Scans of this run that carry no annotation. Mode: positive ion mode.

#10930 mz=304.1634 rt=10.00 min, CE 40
# mz Height
215.490 0.59
215.516 1.00
300.966 0.51

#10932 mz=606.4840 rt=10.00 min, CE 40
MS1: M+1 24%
# mz Height
300.956 0.05
324.189 0.03
325.211 1.00
325.256 0.03
326.217 0.12
342.380 0.03

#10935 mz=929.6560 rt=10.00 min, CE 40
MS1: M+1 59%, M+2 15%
# mz Height
325.211 1.00
627.434 0.36
929.657 0.17

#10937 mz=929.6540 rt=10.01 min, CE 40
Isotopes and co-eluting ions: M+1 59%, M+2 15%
# mz Height
213.748 0.05
325.211 1.00
627.433 0.37
929.656 0.17

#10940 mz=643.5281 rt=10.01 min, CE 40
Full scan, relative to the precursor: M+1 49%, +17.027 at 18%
# mz Height
95.086 0.01
300.934 0.01
300.977 0.02
341.185 0.05
560.334 0.01
601.377 0.01
643.528 1.00

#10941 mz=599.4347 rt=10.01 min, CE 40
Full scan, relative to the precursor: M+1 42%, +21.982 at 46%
# mz Height
56.965 0.09
216.045 0.04
319.194 1.00
320.199 0.03
337.205 0.70
351.221 0.05
599.427 0.08

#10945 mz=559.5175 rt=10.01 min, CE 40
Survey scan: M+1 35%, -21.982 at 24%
# mz Height
300.943 0.01
300.985 0.01
559.517 1.00

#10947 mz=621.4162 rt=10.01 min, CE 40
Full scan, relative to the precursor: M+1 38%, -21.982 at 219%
# mz Height
69.043 0.02
69.048 0.02
300.962 0.01
621.414 1.00

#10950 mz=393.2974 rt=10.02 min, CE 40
# mz Height
90.977 0.05
325.211 1.00
326.215 0.11
393.298 0.20

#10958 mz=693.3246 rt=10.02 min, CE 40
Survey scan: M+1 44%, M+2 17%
# mz Height
77.033 0.03
77.038 0.02
86.097 0.01
103.911 0.01
125.000 0.01
184.073 0.04
185.078 0.01
300.971 0.02
380.219 0.01
533.236 0.01
573.266 0.01
585.543 0.01
587.626 0.01
693.326 1.00

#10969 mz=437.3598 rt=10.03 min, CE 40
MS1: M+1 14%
# mz Height
80.949 0.04
124.937 0.01
135.003 0.06
156.954 0.01
214.220 0.01
214.246 0.02
216.019 0.02
216.039 0.02
216.059 0.01
300.971 0.02
303.121 0.01
319.194 0.02
337.204 0.01
437.362 1.00

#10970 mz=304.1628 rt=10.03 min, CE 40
# mz Height
197.961 0.15
215.988 0.31
216.021 1.00
216.051 0.19
245.743 0.17
300.950 0.27

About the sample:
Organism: Triticum aestivum
MS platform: Thermo Q Exactive HF-X Orbitrap
Method: positive polarity, C18
Extract: 80% methanol
Strain: Zhoumai 22
Material: grain
This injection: chromatography: Reversed phase; Thermo Hypersil GOLD C18 (100 x 2.1mm, 1.9um); sample source: wheat grains
Data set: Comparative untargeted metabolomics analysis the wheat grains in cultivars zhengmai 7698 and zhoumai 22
